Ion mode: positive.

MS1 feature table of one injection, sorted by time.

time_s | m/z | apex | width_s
1084 | 238.372 | 1.6e1 | 5
1085 | 260.877 | 3.1e1 | 7
1085 | 248.859 | 1.3e1 | 3
1085 | 223.998 | 7.1e0 | 4
1085 | 364.789 | 1.4e1 | 4
1085 | 554.709 | 8.1e0 | 6
1086 | 184.989 | 2.3e1 | 4
1086 | 138.999 | 1.3e1 | 4
1086 | 143.039 | 7.6e0 | 3
1086 | 509.721 | 2.6e1 | 6
1086 | 455.766 | 7.1e0 | 5
1087 | 420.779 | 1.1e1 | 3
1087 | 176.978 | 1.0e1 | 4
1087 | 482.695 | 7.1e0 | 3
1087 | 146.980 | 1.5e1 | 5
1088 | 263.868 | 4.9e1 | 15
1088 | 171.997 | 2.9e1 | 3
1088 | 300.882 | 1.1e1 | 4
1088 | 152.997 | 9.0e0 | 5
1089 | 143.961 | 3.5e1 | 7
1089 | 361.806 | 1.4e1 | 4
1089 | 176.970 | 9.1e0 | 3
1089 | 148.470 | 7.5e0 | 4
1089 | 480.709 | 2.7e1 | 7
1089 | 169.975 | 2.0e1 | 8
1089 | 155.987 | 1.2e1 | 4
1089 | 552.658 | 6.1e0 | 5
1090 | 318.792 | 3.1e1 | 8
1090 | 117.938 | 2.3e1 | 8
1090 | 112.019 | 1.7e1 | 5
1091 | 276.901 | 2.2e1 | 4
1091 | 285.896 | 2.1e1 | 4
1091 | 184.992 | 1.9e1 | 8
1091 | 480.719 | 1.9e1 | 5
1092 | 481.723 | 1.4e1 | 6
1092 | 100.934 | 1.3e1 | 5
1093 | 206.914 | 6.1e0 | 4
1094 | 140.999 | 9.7e0 | 4
1094 | 187.962 | 8.1e0 | 6
1094 | 140.958 | 1.9e1 | 8
1094 | 135.942 | 7.9e0 | 3
1095 | 102.007 | 8.0e0 | 5
1095 | 259.894 | 3.0e1 | 4
1095 | 512.828 | 1.7e1 | 3
1096 | 408.786 | 4.1e1 | 14
1096 | 247.864 | 1.9e1 | 6
1096 | 100.010 | 7.1e0 | 6
1097 | 478.721 | 7.1e0 | 4
1098 | 131.971 | 1.4e1 | 5
1098 | 100.930 | 9.8e0 | 5
1098 | 238.378 | 6.1e0 | 4
1098 | 304.885 | 2.4e1 | 5
1099 | 143.960 | 4.8e1 | 32
1099 | 184.988 | 1.4e1 | 4
1101 | 163.944 | 8.6e0 | 6
1102 | 139.968 | 4.5e1 | 3
1102 | 338.839 | 7.1e0 | 4
1103 | 363.795 | 2.5e1 | 3
1103 | 406.779 | 1.0e1 | 7
1103 | 117.940 | 3.0e1 | 7
1104 | 135.948 | 2.4e1 | 4
1104 | 171.992 | 9.1e0 | 5
1104 | 155.975 | 6.1e0 | 4
1104 | 112.955 | 2.0e1 | 4
1105 | 186.958 | 5.2e1 | 3
1105 | 338.846 | 1.2e1 | 4
1105 | 145.935 | 4.4e1 | 7
1106 | 263.869 | 3.3e1 | 4
1106 | 115.967 | 2.6e1 | 5
1106 | 131.927 | 8.1e0 | 6
1106 | 144.982 | 9.3e0 | 4
1106 | 102.011 | 8.1e0 | 8
1106 | 103.956 | 8.1e0 | 7
1107 | 139.963 | 5.2e1 | 8
1107 | 107.955 | 1.4e1 | 4
1107 | 191.935 | 6.1e0 | 5
1107 | 100.508 | 6.1e0 | 5
1108 | 101.961 | 7.1e0 | 4
1108 | 111.023 | 1.5e1 | 6
1108 | 453.781 | 1.4e1 | 5
1108 | 140.998 | 9.1e0 | 7
1109 | 186.959 | 3.9e1 | 4
1109 | 182.984 | 3.9e1 | 6
1109 | 129.955 | 1.0e1 | 3
1109 | 318.786 | 9.5e0 | 4
1110 | 186.956 | 3.9e1 | 6
1110 | 234.936 | 6.1e0 | 4
1112 | 135.952 | 2.7e1 | 5
1112 | 114.965 | 2.4e1 | 5
1113 | 139.965 | 4.3e1 | 14
1113 | 142.961 | 4.1e1 | 5
1113 | 140.960 | 9.2e0 | 3
1113 | 163.948 | 8.1e0 | 5
1113 | 303.886 | 1.6e1 | 6
1113 | 101.967 | 1.0e1 | 5
1114 | 131.938 | 7.1e0 | 3
1114 | 100.506 | 6.1e0 | 4
1114 | 159.968 | 3.4e1 | 10
1114 | 217.867 | 7.1e0 | 3
1115 | 235.872 | 1.3e1 | 6
